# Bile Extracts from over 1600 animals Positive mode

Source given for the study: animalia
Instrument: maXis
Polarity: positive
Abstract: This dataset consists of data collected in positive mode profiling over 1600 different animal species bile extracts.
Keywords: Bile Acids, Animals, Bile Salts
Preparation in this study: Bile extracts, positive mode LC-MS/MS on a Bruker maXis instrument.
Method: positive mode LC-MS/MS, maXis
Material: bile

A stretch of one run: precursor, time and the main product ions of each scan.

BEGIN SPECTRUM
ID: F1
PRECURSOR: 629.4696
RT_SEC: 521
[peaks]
> 209.1119 = 86
> 249.1451 = 306
> 317.2115 = 43
> 335.2137 = 52
> 347.2189 = 78
> 349.2321 = 999
> 350.2364 = 162
> 627.4423 = 149
> 629.4676 = 520
END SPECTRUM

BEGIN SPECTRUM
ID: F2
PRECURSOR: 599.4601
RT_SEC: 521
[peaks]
> 105.0657 = 53
> 132.9905 = 46
> 135.0095 = 78
> 173.1403 = 39
> 199.1453 = 47
> 200.9554 = 90
> 217.1611 = 80
> 226.9515 = 46
> 233.0920 = 41
> 301.2197 = 51
> 318.2192 = 45
> 319.2185 = 210
> 320.2030 = 84
> 347.2122 = 40
> 349.2326 = 52
> 465.2368 = 65
> 597.4304 = 86
> 599.4646 = 999
END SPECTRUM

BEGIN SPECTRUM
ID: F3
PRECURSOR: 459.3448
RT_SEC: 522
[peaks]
> 197.0046 = 50
> 223.1339 = 43
> 233.0671 = 55
> 241.0664 = 43
> 345.2117 = 59
> 456.3687 = 49
> 456.4115 = 44
> 456.4644 = 54
> 457.2695 = 44
> 457.3594 = 66
> 459.3409 = 999
END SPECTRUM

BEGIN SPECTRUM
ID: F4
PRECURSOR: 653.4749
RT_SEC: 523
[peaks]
> 111.1119 = 39
> 200.9568 = 40
> 219.0995 = 43
> 264.2649 = 56
> 273.1378 = 52
> 341.2167 = 42
> 349.2357 = 187
> 350.2495 = 72
> 353.2181 = 52
> 371.2131 = 294
> 372.2093 = 65
> 373.2272 = 210
> 374.2450 = 73
> 650.4017 = 42
> 650.4562 = 76
> 650.4988 = 87
> 651.4526 = 325
> 653.4730 = 999
END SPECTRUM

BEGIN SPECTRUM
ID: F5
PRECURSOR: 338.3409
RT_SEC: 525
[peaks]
> 102.0918 = 585
> 107.0838 = 402
> 114.0935 = 859
> 128.1417 = 299
> 135.0059 = 438
> 135.1137 = 374
> 139.0730 = 299
> 142.1597 = 271
> 163.1501 = 422
> 209.1278 = 275
> 226.2186 = 271
> 256.2420 = 302
> 296.3290 = 370
> 299.2856 = 999
> 321.3222 = 267
> 336.2669 = 549
END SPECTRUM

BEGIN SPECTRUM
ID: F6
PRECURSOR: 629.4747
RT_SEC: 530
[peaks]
> 209.1217 = 21
> 223.1333 = 23
> 235.1306 = 67
> 331.2204 = 32
> 347.2155 = 26
> 349.2328 = 410
> 350.2378 = 82
> 351.2339 = 18
> 371.2163 = 25
> 627.4579 = 55
> 629.4736 = 999
END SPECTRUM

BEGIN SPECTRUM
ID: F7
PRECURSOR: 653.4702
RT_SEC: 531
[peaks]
> 158.9659 = 57
> 193.0818 = 81
> 200.9500 = 72
> 226.9486 = 58
> 233.1115 = 79
> 265.2789 = 58
> 273.1452 = 197
> 313.1786 = 131
> 359.2160 = 47
> 371.2192 = 821
> 372.2212 = 175
> 373.1850 = 72
> 373.2268 = 218
> 374.2370 = 105
> 375.2322 = 45
> 397.2373 = 45
> 651.4640 = 154
> 653.4727 = 999
END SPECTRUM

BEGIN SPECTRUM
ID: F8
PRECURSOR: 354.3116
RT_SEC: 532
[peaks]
> 96.0813 = 9
> 107.0939 = 10
> 121.1038 = 10
> 125.0031 = 19
> 143.0757 = 16
> 144.0816 = 41
> 145.0820 = 14
> 147.0821 = 9
> 156.0780 = 10
> 158.9671 = 17
> 170.0945 = 19
> 184.0714 = 157
> 185.0825 = 13
> 198.2202 = 9
> 264.2630 = 124
> 265.2434 = 18
> 265.2787 = 21
> 354.3131 = 999
END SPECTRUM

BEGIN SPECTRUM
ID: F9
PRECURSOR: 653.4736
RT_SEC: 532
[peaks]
> 193.0780 = 72
> 233.0784 = 109
> 233.1147 = 94
> 264.2695 = 91
> 273.1420 = 92
> 339.1850 = 62
> 369.1974 = 59
> 371.2149 = 999
> 372.2212 = 115
> 373.1718 = 83
> 373.2388 = 327
> 374.2093 = 88
> 374.2361 = 98
> 397.2317 = 92
> 650.4477 = 72
> 651.3852 = 60
> 651.4520 = 242
> 653.4700 = 962
END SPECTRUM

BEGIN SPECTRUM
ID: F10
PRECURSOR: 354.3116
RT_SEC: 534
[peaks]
> 96.0840 = 38
> 109.0998 = 42
> 124.9979 = 133
> 144.0821 = 124
> 145.0785 = 29
> 158.0809 = 35
> 184.0750 = 574
> 185.0648 = 33
> 186.0774 = 41
> 189.1419 = 30
> 194.1592 = 31
> 200.9693 = 33
> 223.0134 = 29
> 256.2596 = 46
> 264.2650 = 360
> 265.2685 = 64
> 311.2292 = 31
> 354.3105 = 999
END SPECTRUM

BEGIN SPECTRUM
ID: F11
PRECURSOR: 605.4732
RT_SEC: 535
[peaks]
> 200.9481 = 93
> 209.1153 = 122
> 223.1293 = 40
> 249.1464 = 438
> 321.2391 = 41
> 349.1652 = 67
> 349.2279 = 999
> 350.2342 = 260
> 602.4780 = 139
> 602.5311 = 81
> 603.3077 = 43
> 603.4632 = 200
> 605.4769 = 566
END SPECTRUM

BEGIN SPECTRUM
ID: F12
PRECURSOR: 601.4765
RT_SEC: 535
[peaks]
> 135.0038 = 40
> 190.9148 = 30
> 200.9493 = 98
> 209.1130 = 37
> 249.0999 = 33
> 249.1447 = 62
> 270.9718 = 45
> 301.1852 = 30
> 319.2273 = 72
> 320.2157 = 52
> 321.2292 = 88
> 322.2478 = 48
> 341.1791 = 30
> 349.2339 = 295
> 599.4340 = 69
> 599.4835 = 71
> 599.5696 = 50
> 601.4778 = 999
END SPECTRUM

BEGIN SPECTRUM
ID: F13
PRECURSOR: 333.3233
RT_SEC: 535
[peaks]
> 123.0871 = 181
> 128.9366 = 25
> 151.1247 = 42
> 169.9815 = 22
> 304.2792 = 62
> 305.3121 = 33
> 316.2991 = 26
> 319.3078 = 30
> 331.3215 = 23
> 333.3235 = 999
END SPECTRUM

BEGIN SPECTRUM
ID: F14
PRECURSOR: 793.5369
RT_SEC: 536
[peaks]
> 146.9804 = 186
> 148.0049 = 999
> 184.0707 = 131
> 185.0630 = 82
> 226.9445 = 81
> 327.2190 = 75
> 337.2660 = 81
> 488.2814 = 970
> 489.2829 = 328
> 490.2917 = 100
> 542.4917 = 501
> 543.4890 = 136
> 666.4834 = 624
> 667.4465 = 138
> 667.5015 = 330
> 725.5513 = 356
> 726.5485 = 107
> 726.5850 = 105
END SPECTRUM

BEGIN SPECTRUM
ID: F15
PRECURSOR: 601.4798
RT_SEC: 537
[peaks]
> 209.1106 = 65
> 222.9958 = 20
> 239.1200 = 28
> 258.1589 = 20
> 301.2066 = 22
> 319.1563 = 28
> 319.2192 = 214
> 320.2070 = 20
> 321.2383 = 46
> 323.1982 = 22
> 347.2231 = 32
> 349.2333 = 116
> 411.3213 = 20
> 532.4645 = 36
> 544.2570 = 21
> 599.4221 = 34
> 599.4773 = 81
> 601.4754 = 999
END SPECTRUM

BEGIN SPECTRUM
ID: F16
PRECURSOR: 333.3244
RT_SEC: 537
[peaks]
> 123.0917 = 146
> 123.1304 = 29
> 124.1157 = 24
> 149.1024 = 29
> 179.1539 = 28
> 200.9609 = 24
> 291.2644 = 29
> 293.1962 = 25
> 304.2820 = 96
> 305.2922 = 37
> 317.2811 = 23
> 331.2074 = 33
> 333.3224 = 999
END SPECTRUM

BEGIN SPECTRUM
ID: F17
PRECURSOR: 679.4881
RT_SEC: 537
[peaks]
> 259.1245 = 85
> 299.1620 = 215
> 300.1702 = 96
> 305.1907 = 83
> 335.1974 = 85
> 341.2094 = 174
> 349.2088 = 84
> 372.2262 = 85
> 395.2202 = 96
> 397.2279 = 999
> 398.2234 = 174
> 399.2419 = 382
> 400.2521 = 85
> 623.4517 = 178
> 676.5378 = 123
> 677.4456 = 244
> 677.4954 = 361
> 679.4888 = 837
END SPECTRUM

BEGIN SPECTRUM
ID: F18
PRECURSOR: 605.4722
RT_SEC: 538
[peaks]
> 200.9529 = 187
> 209.1141 = 491
> 210.1131 = 81
> 235.1307 = 90
> 249.1420 = 136
> 332.2231 = 60
> 347.2231 = 63
> 349.2324 = 970
> 350.1632 = 82
> 350.1979 = 126
> 350.2336 = 373
> 411.3280 = 124
> 560.5442 = 64
> 602.4660 = 173
> 602.4907 = 183
> 602.5687 = 98
> 603.4498 = 563
> 605.4738 = 999
END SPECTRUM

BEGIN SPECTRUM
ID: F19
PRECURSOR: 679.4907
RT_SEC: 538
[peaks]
> 200.9481 = 123
> 219.1016 = 115
> 221.1160 = 88
> 259.1285 = 271
> 299.1595 = 188
> 349.2356 = 115
> 395.1896 = 89
> 395.2349 = 116
> 395.2805 = 135
> 397.1788 = 205
> 397.2309 = 742
> 398.2418 = 347
> 399.2490 = 345
> 623.4655 = 171
> 676.5220 = 102
> 677.4763 = 263
> 677.5135 = 283
> 679.4867 = 999
END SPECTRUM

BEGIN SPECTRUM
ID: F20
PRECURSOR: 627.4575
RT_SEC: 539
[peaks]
> 209.1142 = 318
> 223.1292 = 71
> 226.9500 = 80
> 235.1268 = 116
> 249.1391 = 101
> 331.2202 = 41
> 341.2059 = 46
> 343.2216 = 55
> 347.2193 = 106
> 349.1182 = 44
> 349.1551 = 68
> 349.2348 = 999
> 363.2596 = 44
> 371.2214 = 101
> 373.2273 = 128
> 560.2682 = 40
> 625.4756 = 166
END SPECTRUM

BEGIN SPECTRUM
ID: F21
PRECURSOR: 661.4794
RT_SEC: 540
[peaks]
> 221.1116 = 74
> 261.1535 = 70
> 317.2103 = 74
> 318.2025 = 81
> 325.2260 = 86
> 331.2139 = 89
> 333.2398 = 564
> 341.2024 = 129
> 349.2301 = 74
> 350.2432 = 89
> 351.2332 = 78
> 379.2310 = 96
> 601.4683 = 72
> 623.4591 = 195
> 624.4711 = 172
> 658.5046 = 120
> 659.4876 = 211
> 661.4841 = 999
END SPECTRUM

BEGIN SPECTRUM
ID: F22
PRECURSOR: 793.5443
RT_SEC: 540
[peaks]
> 146.9798 = 193
> 148.0031 = 487
> 184.0751 = 303
> 363.2679 = 68
> 488.2769 = 999
> 489.2149 = 72
> 489.2844 = 276
> 490.2829 = 121
> 542.4860 = 619
> 543.4943 = 135
> 655.4814 = 101
> 661.4791 = 74
> 666.4845 = 517
> 667.4927 = 151
> 725.5663 = 243
> 726.4883 = 66
> 726.5531 = 139
> 727.5624 = 95
END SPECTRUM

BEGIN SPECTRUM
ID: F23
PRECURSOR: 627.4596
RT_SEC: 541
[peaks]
> 117.0716 = 60
> 209.1141 = 559
> 216.9241 = 164
> 226.9477 = 107
> 249.1482 = 72
> 275.1354 = 59
> 343.2153 = 68
> 347.2195 = 241
> 349.2310 = 870
> 351.2247 = 68
> 371.2088 = 77
> 373.2351 = 172
> 558.4614 = 63
> 559.4949 = 59
> 624.4767 = 102
> 625.3973 = 80
> 625.4727 = 356
> 627.4578 = 999
END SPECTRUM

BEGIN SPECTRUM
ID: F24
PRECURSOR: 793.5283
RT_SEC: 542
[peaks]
> 146.9816 = 129
> 148.0008 = 561
> 184.0636 = 108
> 226.9547 = 133
> 270.9795 = 102
> 457.2327 = 123
> 488.1855 = 104
> 488.2785 = 999
> 489.2634 = 335
> 490.2849 = 123
> 542.4885 = 701
> 543.5001 = 280
> 544.4969 = 108
> 666.4791 = 716
> 667.4474 = 232
> 667.5007 = 292
> 725.5502 = 452
> 726.5698 = 272
END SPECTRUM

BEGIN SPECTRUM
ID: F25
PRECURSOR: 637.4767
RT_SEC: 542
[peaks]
> 109.0985 = 78
> 135.0009 = 92
> 149.1323 = 67
> 158.9648 = 72
> 226.9492 = 254
> 250.2319 = 76
> 264.2676 = 75
> 268.2578 = 89
> 311.2921 = 168
> 333.2382 = 73
> 335.2561 = 349
> 355.2162 = 112
> 355.2402 = 111
> 634.4539 = 84
> 634.5094 = 92
> 635.2664 = 60
> 635.4622 = 999
> 637.4822 = 709
END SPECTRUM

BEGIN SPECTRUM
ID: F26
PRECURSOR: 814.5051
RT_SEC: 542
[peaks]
> 124.9978 = 44
> 184.0730 = 999
> 185.0754 = 64
> 510.1865 = 50
> 510.2639 = 475
> 511.2403 = 100
> 512.2689 = 42
> 814.5103 = 286
END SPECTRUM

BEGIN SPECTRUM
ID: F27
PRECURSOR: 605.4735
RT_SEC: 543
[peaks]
> 158.9745 = 47
> 200.9535 = 153
> 209.1188 = 96
> 216.9027 = 45
> 216.9243 = 58
> 236.1378 = 48
> 249.1236 = 43
> 317.2086 = 76
> 331.2289 = 50
> 349.2383 = 272
> 350.2420 = 49
> 545.2923 = 54
> 602.4435 = 45
> 602.5266 = 45
> 603.4345 = 136
> 603.4730 = 102
> 603.5193 = 84
> 605.4783 = 999
END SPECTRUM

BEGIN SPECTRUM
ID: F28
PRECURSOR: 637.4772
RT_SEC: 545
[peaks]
> 158.9628 = 87
> 226.9302 = 81
> 226.9541 = 88
> 264.2699 = 62
> 283.2159 = 66
> 283.2606 = 202
> 311.2750 = 95
> 312.2958 = 59
> 333.2352 = 257
> 334.2308 = 70
> 335.2445 = 64
> 335.2637 = 92
> 353.2067 = 112
> 357.2324 = 85
> 381.2445 = 87
> 634.5107 = 198
> 635.4833 = 250
> 637.4814 = 999
END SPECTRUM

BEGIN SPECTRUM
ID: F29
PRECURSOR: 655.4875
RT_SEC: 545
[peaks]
> 193.0815 = 262
> 217.0824 = 121
> 275.1563 = 99
> 353.2007 = 100
> 371.2172 = 274
> 372.2194 = 119
> 373.2349 = 660
> 374.2270 = 138
> 375.2077 = 123
> 375.2569 = 168
> 376.2543 = 111
> 399.2509 = 107
> 585.4962 = 96
> 587.4764 = 129
> 599.4679 = 100
> 652.4590 = 133
> 653.4756 = 610
> 655.4886 = 999
END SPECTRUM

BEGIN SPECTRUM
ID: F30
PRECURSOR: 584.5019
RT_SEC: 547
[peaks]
> 158.9609 = 55
> 231.1490 = 56
> 245.0774 = 67
> 264.2670 = 53
> 305.2307 = 51
> 307.2339 = 63
> 333.2484 = 134
> 488.5165 = 55
> 534.4625 = 113
> 534.5240 = 168
> 535.5266 = 53
> 546.5336 = 81
> 564.4769 = 75
> 564.5212 = 178
> 565.5386 = 52
> 581.4133 = 63
> 582.4290 = 63
> 584.4959 = 999
END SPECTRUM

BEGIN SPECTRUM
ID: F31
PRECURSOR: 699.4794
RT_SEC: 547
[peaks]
> 184.0733 = 999
> 349.2336 = 53
> 631.4908 = 237
> 632.4979 = 119
END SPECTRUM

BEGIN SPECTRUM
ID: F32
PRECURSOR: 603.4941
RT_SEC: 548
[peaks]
> 134.9918 = 32
> 209.1104 = 81
> 216.9205 = 54
> 249.1410 = 87
> 270.9738 = 39
> 277.1512 = 32
> 283.1683 = 28
> 303.2151 = 30
> 321.2365 = 334
> 322.2156 = 62
> 322.2412 = 69
> 345.1993 = 56
> 349.1896 = 46
> 349.2319 = 199
> 350.2321 = 48
> 351.2424 = 46
> 601.4565 = 119
> 603.4932 = 999
END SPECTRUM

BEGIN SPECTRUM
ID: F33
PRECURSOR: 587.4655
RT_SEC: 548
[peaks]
> 135.0002 = 49
> 184.8862 = 40
> 200.9546 = 57
> 215.1322 = 36
> 216.9208 = 48
> 218.9249 = 49
> 305.1754 = 34
> 305.2144 = 40
> 307.2284 = 41
> 309.1989 = 41
> 333.1878 = 39
> 333.2333 = 280
> 584.4108 = 51
> 584.4917 = 214
> 585.3583 = 46
> 585.4511 = 227
> 585.5110 = 202
> 587.4650 = 999
END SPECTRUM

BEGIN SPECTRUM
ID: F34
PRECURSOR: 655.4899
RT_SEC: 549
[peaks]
> 179.0721 = 106
> 193.0862 = 124
> 200.9544 = 78
> 233.1109 = 67
> 273.1514 = 110
> 349.2319 = 87
> 371.1798 = 95
> 371.2210 = 148
> 373.2359 = 404
> 374.2353 = 187
> 375.2495 = 154
> 377.2557 = 110
> 584.4984 = 129
> 587.4647 = 101
> 599.4673 = 72
> 652.4619 = 90
> 653.4741 = 164
> 655.4905 = 999
END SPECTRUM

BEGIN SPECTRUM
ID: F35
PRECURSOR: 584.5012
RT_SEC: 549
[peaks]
> 121.1033 = 249
> 173.1313 = 217
> 244.9655 = 219
> 245.2191 = 357
> 254.2824 = 241
> 282.2746 = 266
> 333.2444 = 325
> 488.4925 = 298
> 501.5230 = 266
> 534.5210 = 288
> 546.4952 = 249
> 564.4344 = 233
> 564.5357 = 999
> 565.5364 = 257
> 566.5485 = 206
> 582.4865 = 231
> 582.5563 = 219
> 584.4960 = 850
END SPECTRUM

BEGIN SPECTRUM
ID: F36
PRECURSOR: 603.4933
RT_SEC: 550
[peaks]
> 134.9945 = 93
> 200.9468 = 58
> 216.9290 = 90
> 217.0710 = 59
> 249.1390 = 93
> 260.9275 = 68
> 321.2349 = 254
> 322.2430 = 100
> 343.2305 = 70
> 349.2371 = 257
> 350.2322 = 60
> 487.3757 = 60
> 600.4139 = 63
> 600.4705 = 118
> 601.4567 = 262
> 601.5219 = 90
> 601.5724 = 73
> 603.4980 = 999
END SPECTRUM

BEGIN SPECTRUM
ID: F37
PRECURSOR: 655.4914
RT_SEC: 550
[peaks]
> 135.0026 = 72
> 216.9268 = 106
> 234.1227 = 71
> 273.1434 = 74
> 343.2306 = 70
> 349.2175 = 105
> 371.2218 = 145
> 373.2311 = 680
> 374.2425 = 114
> 375.2455 = 118
> 377.2740 = 79
> 378.2545 = 72
> 587.4648 = 155
> 599.4735 = 102
> 652.4764 = 102
> 653.4279 = 102
> 653.4838 = 265
> 655.4881 = 999
END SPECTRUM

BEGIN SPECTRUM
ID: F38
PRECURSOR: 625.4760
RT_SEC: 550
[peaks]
> 158.9639 = 177
> 216.9186 = 118
> 226.9507 = 145
> 327.2278 = 108
> 341.2012 = 114
> 343.1712 = 87
> 343.2198 = 508
> 344.2279 = 139
> 345.1925 = 94
> 345.2188 = 127
> 455.9832 = 87
> 477.9833 = 88
> 540.0073 = 297
> 558.0179 = 115
> 621.9187 = 104
> 622.0263 = 999
> 623.0293 = 461
> 625.4779 = 318
END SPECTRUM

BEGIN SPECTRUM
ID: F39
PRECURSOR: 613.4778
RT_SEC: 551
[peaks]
> 135.0025 = 18
> 158.9574 = 19
> 216.9122 = 16
> 301.2071 = 17
> 319.2056 = 23
> 319.2277 = 23
> 320.2169 = 15
> 331.2162 = 20
> 333.2336 = 318
> 334.2100 = 14
> 334.2420 = 62
> 335.2538 = 15
> 546.4787 = 19
> 611.4645 = 36
> 613.4774 = 999
END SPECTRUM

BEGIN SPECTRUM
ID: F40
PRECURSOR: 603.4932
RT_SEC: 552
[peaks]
> 209.1113 = 34
> 216.9227 = 52
> 249.1336 = 39
> 319.2024 = 43
> 319.2240 = 41
> 321.2370 = 179
> 322.2409 = 70
> 323.2572 = 33
> 343.2206 = 34
> 347.2133 = 33
> 349.2319 = 70
> 546.4981 = 37
> 600.4218 = 45
> 600.4603 = 41
> 601.3924 = 43
> 601.4543 = 117
> 601.5403 = 104
> 603.4942 = 999
END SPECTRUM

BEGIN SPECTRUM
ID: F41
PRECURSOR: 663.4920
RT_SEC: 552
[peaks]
> 282.2757 = 76
> 311.2923 = 166
> 333.2374 = 115
> 335.2477 = 290
> 343.2177 = 218
> 351.2369 = 70
> 379.2225 = 177
> 380.2236 = 58
> 381.1883 = 74
> 381.2329 = 68
> 603.5066 = 96
> 625.4852 = 340
> 626.4111 = 69
> 626.4832 = 141
> 660.4750 = 66
> 660.5230 = 97
> 661.4825 = 678
> 663.4870 = 999
END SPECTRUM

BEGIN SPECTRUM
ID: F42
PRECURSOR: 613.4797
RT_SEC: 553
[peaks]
> 209.1143 = 15
> 319.2294 = 29
> 331.2245 = 25
> 333.2370 = 360
> 334.2457 = 74
> 355.2294 = 17
> 611.4742 = 103
> 613.4807 = 999
END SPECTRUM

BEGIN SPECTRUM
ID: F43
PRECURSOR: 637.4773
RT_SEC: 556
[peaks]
> 135.1145 = 22
> 159.1144 = 21
> 193.0814 = 20
> 311.2917 = 19
> 335.2518 = 76
> 336.2577 = 30
> 349.2347 = 69
> 350.2396 = 54
> 355.2219 = 210
> 356.2176 = 61
> 357.2383 = 74
> 379.2107 = 22
> 634.4631 = 38
> 634.5157 = 88
> 635.4152 = 19
> 635.4714 = 58
> 635.5116 = 38
> 637.4793 = 999
END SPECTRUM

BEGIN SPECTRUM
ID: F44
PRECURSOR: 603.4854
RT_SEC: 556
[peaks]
> 118.0824 = 40
> 209.0934 = 62
> 291.2174 = 48
> 319.2160 = 167
> 320.2237 = 84
> 321.2368 = 174
> 322.2218 = 79
> 323.1968 = 141
> 323.2497 = 88
> 324.1946 = 118
> 325.2068 = 65
> 335.2311 = 49
> 335.2553 = 69
> 349.2277 = 116
> 585.5023 = 50
> 601.3587 = 48
> 601.4769 = 528
> 603.4843 = 999
END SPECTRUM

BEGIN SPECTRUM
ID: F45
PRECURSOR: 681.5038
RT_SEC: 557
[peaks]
> 193.0850 = 82
> 261.1422 = 260
> 273.1521 = 116
> 343.2127 = 84
> 371.1858 = 75
> 371.2259 = 102
> 373.2203 = 97
> 379.2654 = 90
> 397.2065 = 198
> 397.2359 = 163
> 399.2456 = 740
> 400.2478 = 138
> 401.2568 = 560
> 402.2820 = 110
> 613.4814 = 90
> 678.5341 = 115
> 679.4869 = 467
> 681.4972 = 999
END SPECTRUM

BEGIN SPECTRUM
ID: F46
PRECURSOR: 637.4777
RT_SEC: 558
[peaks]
> 158.9605 = 18
> 226.9460 = 26
> 331.2278 = 33
> 333.2333 = 23
> 335.2548 = 130
> 349.2204 = 42
> 350.1936 = 22
> 350.2338 = 32
> 355.2224 = 358
> 356.2274 = 87
> 357.2434 = 41
> 359.2388 = 22
> 381.2343 = 26
> 634.4358 = 43
> 634.5049 = 63
> 635.4636 = 62
> 635.5067 = 60
> 637.4761 = 999
END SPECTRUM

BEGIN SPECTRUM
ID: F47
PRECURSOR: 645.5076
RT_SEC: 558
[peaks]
> 147.1143 = 31
> 209.1171 = 96
> 226.9486 = 35
> 235.1327 = 32
> 303.2184 = 26
> 319.2025 = 27
> 331.2116 = 38
> 333.2435 = 29
> 349.2368 = 37
> 351.2372 = 26
> 352.2276 = 29
> 353.2606 = 49
> 361.2267 = 53
> 363.2468 = 429
> 364.2502 = 139
> 367.2207 = 45
> 643.4921 = 168
> 645.5051 = 999
END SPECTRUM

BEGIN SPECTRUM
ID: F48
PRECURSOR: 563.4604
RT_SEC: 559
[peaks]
> 97.0999 = 61
> 120.9898 = 54
> 158.9729 = 67
> 226.9524 = 96
> 295.1717 = 62
> 307.2227 = 244
> 335.2462 = 240
> 336.2578 = 55
> 519.3240 = 54
> 560.4374 = 68
> 561.2870 = 63
> 561.3509 = 99
> 561.3903 = 144
> 561.4693 = 239
> 563.4586 = 999
END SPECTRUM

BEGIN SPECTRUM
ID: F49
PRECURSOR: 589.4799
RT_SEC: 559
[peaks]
> 190.9184 = 32
> 216.9277 = 25
> 275.2017 = 28
> 293.2009 = 29
> 299.2081 = 20
> 305.1807 = 29
> 307.2231 = 73
> 308.2257 = 23
> 331.2240 = 44
> 332.2249 = 22
> 335.2543 = 226
> 336.2562 = 114
> 570.5137 = 25
> 587.2939 = 32
> 587.3724 = 36
> 587.4574 = 145
> 587.5794 = 19
> 589.4796 = 999
END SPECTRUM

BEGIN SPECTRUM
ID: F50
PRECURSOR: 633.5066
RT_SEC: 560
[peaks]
> 158.9689 = 125
> 195.1017 = 87
> 209.1144 = 440
> 226.9559 = 207
> 331.2254 = 183
> 349.1586 = 77
> 349.2343 = 857
> 350.2356 = 170
> 353.2231 = 65
> 355.2191 = 203
> 363.2567 = 77
> 563.4520 = 87
> 630.3810 = 196
> 630.4410 = 86
> 630.4845 = 97
> 631.3581 = 122
> 631.4896 = 819
> 633.5056 = 999
END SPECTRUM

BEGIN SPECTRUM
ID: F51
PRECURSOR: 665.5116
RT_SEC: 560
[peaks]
> 158.9631 = 108
> 200.9178 = 80
> 200.9532 = 120
> 209.1111 = 88
> 233.1207 = 83
> 311.2942 = 523
> 333.2335 = 111
> 335.2524 = 290
> 381.2028 = 96
> 381.2401 = 181
> 385.2313 = 157
> 387.2524 = 84
> 388.2473 = 91
> 411.2388 = 105
> 662.5325 = 99
> 663.3903 = 101
> 663.4908 = 724
> 665.5073 = 999
END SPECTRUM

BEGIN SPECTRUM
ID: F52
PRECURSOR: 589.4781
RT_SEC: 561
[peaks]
> 129.0661 = 16
> 135.0042 = 20
> 252.8809 = 15
> 305.3001 = 15
> 307.2240 = 161
> 308.2274 = 67
> 331.2301 = 28
> 332.2191 = 23
> 335.2537 = 159
> 336.2545 = 87
> 568.4066 = 18
> 568.4510 = 16
> 570.4507 = 16
> 571.4681 = 15
> 586.4579 = 16
> 587.4662 = 81
> 587.5131 = 35
> 589.4800 = 999
END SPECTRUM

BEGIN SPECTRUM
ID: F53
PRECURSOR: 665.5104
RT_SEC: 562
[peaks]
> 117.0699 = 47
> 158.9416 = 43
> 200.9549 = 117
> 226.9474 = 49
> 311.2166 = 72
> 311.2902 = 359
> 333.2379 = 118
> 335.2480 = 95
> 349.2178 = 68
> 363.2278 = 49
> 379.2201 = 70
> 381.2402 = 262
> 382.2330 = 104
> 411.2338 = 47
> 662.4939 = 52
> 663.3741 = 85
> 663.4983 = 999
> 665.5146 = 565
END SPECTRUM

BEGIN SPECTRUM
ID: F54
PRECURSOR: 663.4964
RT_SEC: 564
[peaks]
> 200.9530 = 52
> 209.1208 = 38
> 305.2397 = 39
> 311.2879 = 158
> 312.3078 = 34
> 349.2208 = 65
> 350.2404 = 44
> 361.2529 = 40
> 377.2634 = 39
> 379.2250 = 44
> 381.2351 = 323
> 382.2430 = 84
> 660.4603 = 58
> 660.5245 = 105
> 661.4666 = 127
> 661.5004 = 140
> 661.5353 = 168
> 663.4932 = 999
END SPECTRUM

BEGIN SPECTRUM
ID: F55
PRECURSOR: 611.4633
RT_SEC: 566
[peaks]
> 317.2173 = 65
> 329.2081 = 111
> 331.2228 = 999
> 332.2234 = 163
> 333.2328 = 246
> 335.2549 = 459
> 353.2097 = 74
> 357.2337 = 134
> 457.2365 = 89
> 457.2567 = 105
> 569.3849 = 340
> 570.3505 = 125
> 570.3900 = 108
> 608.4158 = 298
> 608.4799 = 72
> 609.3415 = 223
> 609.4210 = 300
> 611.4692 = 810
END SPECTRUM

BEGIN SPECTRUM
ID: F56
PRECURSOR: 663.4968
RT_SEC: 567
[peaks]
> 209.1174 = 91
> 237.1524 = 67
> 282.2779 = 73
> 311.2886 = 210
> 335.2606 = 106
> 350.2390 = 69
> 377.2725 = 89
> 378.2753 = 80
> 379.2292 = 63
> 379.2774 = 74
> 380.2255 = 66
> 381.2382 = 417
> 382.2344 = 67
> 660.4607 = 122
> 660.5211 = 408
> 661.4583 = 134
> 661.5260 = 253
> 663.4955 = 999
END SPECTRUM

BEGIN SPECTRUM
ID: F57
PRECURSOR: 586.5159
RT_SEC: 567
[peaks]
> 117.0680 = 29
> 149.0959 = 33
> 215.1046 = 36
> 305.2068 = 145
> 305.2988 = 60
> 307.2058 = 33
> 325.1960 = 29
> 325.2199 = 30
> 329.1887 = 28
> 331.2032 = 37
> 333.2342 = 504
> 335.2467 = 36
> 418.2533 = 31
> 571.6241 = 29
> 584.5083 = 49
> 584.5632 = 35
> 586.5167 = 999
END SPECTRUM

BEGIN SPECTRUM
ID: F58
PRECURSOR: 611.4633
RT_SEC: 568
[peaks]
> 134.9996 = 79
> 152.1175 = 72
> 200.9555 = 215
> 226.9540 = 74
> 283.2659 = 145
> 331.2205 = 999
> 332.2246 = 185
> 333.2401 = 959
> 334.2445 = 210
> 335.2057 = 85
> 335.2441 = 135
> 569.3713 = 172
> 608.3622 = 125
> 608.4277 = 208
> 609.3318 = 159
> 609.3578 = 210
> 609.4135 = 141
> 609.4537 = 158
END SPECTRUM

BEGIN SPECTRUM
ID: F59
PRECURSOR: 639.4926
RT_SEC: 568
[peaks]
> 107.9449 = 68
> 149.1340 = 82
> 159.1191 = 65
> 164.9184 = 79
> 233.1189 = 67
> 283.2098 = 70
> 283.2614 = 251
> 311.2891 = 199
> 355.2171 = 128
> 357.2226 = 232
> 358.2154 = 70
> 358.2401 = 88
> 381.2333 = 85
> 569.3348 = 72
> 569.4017 = 61
> 636.4590 = 80
> 637.4825 = 233
> 639.4954 = 999
END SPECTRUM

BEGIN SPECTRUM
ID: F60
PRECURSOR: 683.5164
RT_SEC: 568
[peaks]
> 209.1057 = 75
> 216.9242 = 103
> 218.9192 = 69
> 226.9468 = 119
> 333.2350 = 248
> 335.2537 = 68
> 400.2693 = 64
> 401.2652 = 132
> 405.2108 = 208
> 560.4287 = 73
> 560.4930 = 106
> 613.4740 = 73
> 615.4933 = 999
> 616.4994 = 395
> 617.4960 = 130
> 681.4717 = 233
> 681.5163 = 310
> 683.5240 = 576
END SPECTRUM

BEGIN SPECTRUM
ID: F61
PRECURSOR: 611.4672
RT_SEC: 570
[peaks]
> 131.0875 = 45
> 135.0035 = 73
> 200.9492 = 53
> 270.9750 = 52
> 279.2274 = 79
> 283.2634 = 60
> 305.2483 = 44
> 319.2246 = 53
> 331.2255 = 275
> 333.2383 = 999
> 335.2420 = 51
> 357.2423 = 57
> 511.3741 = 51
> 609.3059 = 58
> 609.3346 = 61
> 609.4458 = 42
> 609.4899 = 58
> 611.4689 = 353
END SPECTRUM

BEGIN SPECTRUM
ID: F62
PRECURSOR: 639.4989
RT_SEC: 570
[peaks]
> 158.9556 = 59
> 187.1346 = 82
> 226.9477 = 50
> 270.9890 = 51
> 283.2639 = 73
> 311.2992 = 70
> 331.2224 = 42
> 335.2557 = 43
> 356.2207 = 49
> 357.2410 = 250
> 358.2412 = 70
> 361.2660 = 92
> 383.2511 = 54
> 495.2442 = 44
> 637.2302 = 43
> 637.3971 = 46
> 637.4827 = 217
> 639.4984 = 999
END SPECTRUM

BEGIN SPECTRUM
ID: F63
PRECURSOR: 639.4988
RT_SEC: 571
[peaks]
> 173.1305 = 46
> 188.1357 = 56
> 233.1072 = 48
> 265.2750 = 42
> 280.2406 = 44
> 283.2706 = 99
> 284.2452 = 50
> 311.2912 = 66
> 319.2287 = 61
> 355.2123 = 59
> 357.2380 = 283
> 358.2486 = 80
> 359.2285 = 85
> 361.2597 = 54
> 383.2419 = 51
> 637.4392 = 90
> 637.4870 = 151
> 639.4965 = 999
END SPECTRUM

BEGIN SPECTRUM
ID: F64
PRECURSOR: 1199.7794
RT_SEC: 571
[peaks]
> 226.9525 = 29
> 677.3301 = 21
> 1197.6919 = 32
> 1197.7673 = 84
> 1199.7836 = 999
END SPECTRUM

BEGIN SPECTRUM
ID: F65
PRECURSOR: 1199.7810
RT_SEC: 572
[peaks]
> 216.8768 = 25
> 619.3119 = 22
> 731.4337 = 22
> 922.5892 = 24
> 1195.7118 = 25
> 1195.8245 = 25
> 1199.7747 = 999
END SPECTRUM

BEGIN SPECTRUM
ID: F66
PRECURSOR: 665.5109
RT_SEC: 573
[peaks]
> 194.9968 = 55
> 200.9520 = 57
> 226.9512 = 91
> 231.0862 = 51
> 256.9316 = 50
> 311.2991 = 330
> 312.3040 = 57
> 335.1969 = 63
> 381.2299 = 86
> 383.2516 = 224
> 384.2372 = 55
> 385.2344 = 52
> 533.3002 = 48
> 662.4766 = 51
> 662.5419 = 77
> 663.4349 = 122
> 663.4973 = 315
> 665.5113 = 999
END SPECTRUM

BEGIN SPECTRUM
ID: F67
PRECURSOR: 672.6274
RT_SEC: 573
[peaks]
> 200.9497 = 40
> 216.9260 = 40
> 217.1271 = 44
> 233.1167 = 78
> 301.2118 = 44
> 325.2065 = 84
> 387.2551 = 67
> 389.2606 = 45
> 391.2639 = 70
> 413.2589 = 41
> 603.4973 = 53
> 615.4807 = 121
> 616.4888 = 105
> 669.4647 = 71
> 669.5207 = 42
> 670.5062 = 80
> 670.6214 = 62
> 672.6260 = 999
END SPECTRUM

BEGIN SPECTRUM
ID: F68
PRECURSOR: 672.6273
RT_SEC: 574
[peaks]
> 158.9624 = 25
> 193.0848 = 32
> 216.9088 = 46
> 218.9255 = 25
> 264.2756 = 28
> 323.2042 = 29
> 324.2028 = 24
> 327.2177 = 32
> 328.2310 = 25
> 387.2523 = 29
> 391.2810 = 33
> 603.4990 = 65
> 606.5485 = 46
> 615.4968 = 64
> 669.4799 = 30
> 670.4846 = 26
> 670.5251 = 46
> 672.6276 = 999
END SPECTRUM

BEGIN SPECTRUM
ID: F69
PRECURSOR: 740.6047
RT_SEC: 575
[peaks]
> 216.9100 = 46
> 226.9281 = 41
> 323.1911 = 60
> 325.2111 = 41
> 327.2191 = 58
> 604.5078 = 46
> 615.5056 = 65
> 672.4642 = 44
> 672.6223 = 999
> 673.4935 = 42
> 673.6302 = 508
> 674.5567 = 65
> 674.6414 = 185
> 677.4935 = 40
> 737.5148 = 42
> 737.6080 = 49
END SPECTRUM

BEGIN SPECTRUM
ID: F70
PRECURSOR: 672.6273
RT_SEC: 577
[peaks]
> 158.9637 = 20
> 200.9372 = 15
> 200.9539 = 27
> 206.8863 = 20
> 216.9152 = 41
> 218.9154 = 23
> 270.9841 = 21
> 323.1132 = 16
> 323.1953 = 53
> 324.1867 = 24
> 327.2273 = 80
> 328.2334 = 28
> 389.2259 = 14
> 391.2842 = 14
> 603.4804 = 21
> 669.5387 = 15
> 670.4966 = 20
> 672.6248 = 999
END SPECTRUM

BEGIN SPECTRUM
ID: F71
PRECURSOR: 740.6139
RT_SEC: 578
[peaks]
> 216.9245 = 73
> 323.1953 = 122
> 327.2267 = 77
> 672.5377 = 159
> 672.6250 = 999
> 673.6320 = 573
> 674.6346 = 95
END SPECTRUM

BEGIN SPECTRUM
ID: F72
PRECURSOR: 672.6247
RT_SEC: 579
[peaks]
> 193.0772 = 13
> 200.9506 = 13
> 216.9202 = 34
> 226.9494 = 25
> 250.9154 = 12
> 323.1898 = 57
> 325.2089 = 11
> 327.2255 = 59
> 328.2309 = 37
> 349.2220 = 12
> 389.2623 = 13
> 615.5004 = 12
> 669.5048 = 15
> 670.5115 = 11
> 670.5453 = 11
> 670.5822 = 14
> 670.6215 = 11
> 672.6258 = 999
END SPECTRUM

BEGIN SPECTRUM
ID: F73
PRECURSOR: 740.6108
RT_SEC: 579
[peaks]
> 216.9202 = 43
> 323.1939 = 77
> 672.6252 = 999
> 673.6275 = 378
> 674.6330 = 113
END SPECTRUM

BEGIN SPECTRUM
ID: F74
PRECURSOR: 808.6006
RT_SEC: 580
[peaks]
> 216.9225 = 59
> 323.2018 = 84
> 626.5836 = 42
> 672.5215 = 111
> 672.6261 = 999
> 673.6240 = 464
> 674.5776 = 68
> 674.6398 = 185
END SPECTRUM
